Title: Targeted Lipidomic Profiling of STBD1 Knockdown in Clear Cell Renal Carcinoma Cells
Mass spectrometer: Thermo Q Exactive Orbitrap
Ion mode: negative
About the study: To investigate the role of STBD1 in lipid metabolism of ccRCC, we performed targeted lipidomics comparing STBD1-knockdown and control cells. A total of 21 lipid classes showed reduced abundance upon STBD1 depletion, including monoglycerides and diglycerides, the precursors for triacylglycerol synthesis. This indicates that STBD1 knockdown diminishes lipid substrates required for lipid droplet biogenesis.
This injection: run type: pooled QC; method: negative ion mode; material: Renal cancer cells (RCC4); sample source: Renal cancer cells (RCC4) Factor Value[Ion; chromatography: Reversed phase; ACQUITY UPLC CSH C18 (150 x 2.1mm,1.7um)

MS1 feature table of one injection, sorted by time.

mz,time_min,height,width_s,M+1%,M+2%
511.8532,3.90,2.7e4,11,-,-
662.8250,3.90,2.6e4,21,-,-
456.8620,3.90,2.5e4,21,-,-
400.9096,3.90,2.5e4,14,-,-
300.9026,3.90,2.4e4,11,-,-
288.9367,3.90,2.3e4,10,-,-
393.8942,3.90,2.2e4,13,-,-
478.0828,3.90,2.2e4,10,-,-
320.8865,3.90,2.1e4,8,-,-
498.1389,3.90,2.1e4,11,-,-
330.8995,3.90,2.1e4,24,-,-
560.8859,3.90,2.0e4,16,-,-
520.8594,3.90,2.0e4,24,-,-
255.1602,3.90,2.0e4,33,-,-
534.8625,3.90,1.8e4,22,-,-
660.8264,3.90,1.8e4,8,-,-
213.1495,3.90,1.7e4,27,-,-
377.2732,3.90,1.7e4,24,-,-
219.0873,3.90,1.7e4,11,-,-
211.0974,3.90,1.5e4,41,-,-
225.1132,3.90,1.5e4,41,-,-
215.0923,3.90,1.4e4,29,-,-
514.8936,3.92,2.0e5,24,10,-
446.9063,3.92,1.8e5,24,8,-
353.1641,3.92,1.8e5,10,19,-
433.1136,3.92,1.6e5,8,15,44
371.1533,3.92,1.4e5,10,17,-
582.8813,3.92,1.4e5,24,-,-
473.2832,3.92,1.4e5,10,34,-
394.8911,3.92,1.4e5,13,-,-
396.8915,3.92,1.3e5,13,-,-
265.1481,3.92,9.4e4,10,-,-
354.1508,3.92,9.3e4,10,-,-
328.9039,3.92,9.0e4,10,-,-
239.9029,3.92,8.9e4,11,-,-
311.2021,3.92,8.9e4,13,28,-
427.1148,3.92,8.8e4,8,-,-
431.1127,3.92,8.7e4,10,-,-
236.1053,3.92,8.5e4,11,-,-
390.1276,3.92,8.3e4,10,21,38
439.8892,3.92,7.7e4,11,124,-
231.9315,3.92,7.5e4,10,-,-
254.9265,3.92,6.9e4,24,-,-
229.8740,3.92,6.6e4,11,-,-
532.8665,3.92,6.6e4,19,-,-
432.1144,3.92,6.5e4,10,-,-
429.1128,3.92,6.4e4,6,-,-
576.8645,3.92,6.3e4,10,-,-
440.8896,3.92,6.3e4,24,-,-
239.9492,3.92,5.7e4,11,-,-
362.9409,3.92,5.5e4,16,-,-
390.9021,3.92,5.5e4,13,-,-
446.3310,3.92,5.2e4,8,-,-
456.2190,3.92,5.2e4,8,-,-
372.1381,3.92,5.0e4,6,-,-
458.8624,3.92,4.9e4,19,-,-
592.4019,3.92,4.9e4,6,-,-
225.8970,3.92,4.8e4,10,-,-
462.8792,3.92,4.8e4,14,-,-
502.2240,3.92,4.6e4,11,-,-
436.8776,3.92,4.6e4,27,-,-
238.9317,3.92,4.5e4,24,-,-
326.9037,3.92,4.5e4,11,-,-
372.9020,3.92,4.3e4,10,-,-
417.1187,3.92,3.9e4,6,-,-
600.8544,3.92,3.8e4,11,-,-
361.1637,3.92,3.8e4,10,-,-
423.1463,3.92,3.8e4,8,-,-
442.1668,3.92,3.7e4,10,-,-
434.1435,3.92,3.6e4,10,-,-
524.8495,3.92,3.1e4,11,-,-
402.8850,3.92,3.1e4,10,-,-
466.8745,3.92,3.0e4,13,-,-
604.8720,3.92,3.0e4,11,-,-
603.8113,3.92,2.9e4,13,-,-
414.1187,3.92,2.9e4,6,-,-
666.8421,3.92,2.7e4,11,-,-
207.9309,3.92,2.6e4,11,-,-
786.8438,3.92,2.6e4,11,-,-
398.1618,3.92,2.6e4,10,-,-
359.8713,3.92,2.5e4,10,-,-
495.8470,3.92,2.4e4,16,-,-
390.8741,3.92,2.4e4,11,-,-
712.8387,3.92,2.3e4,25,-,-
501.8617,3.92,2.3e4,11,-,-
229.9203,3.92,2.3e4,10,-,-
510.1543,3.92,2.3e4,8,-,-
388.8740,3.92,2.2e4,14,-,-
528.8446,3.92,2.0e4,18,-,-
283.1707,3.92,2.0e4,13,-,-
445.8317,3.92,2.0e4,13,-,-
380.8728,3.92,1.9e4,25,-,-
203.0599,3.92,1.9e4,16,-,-
590.8249,3.92,1.9e4,13,-,-
424.9110,3.92,1.8e4,25,-,-
221.8885,3.92,1.7e4,14,-,-
469.9137,3.92,1.7e4,24,-,-
618.8512,3.92,1.6e4,14,-,-
588.8463,3.92,1.6e4,16,-,-
356.9226,3.92,1.6e4,18,-,-
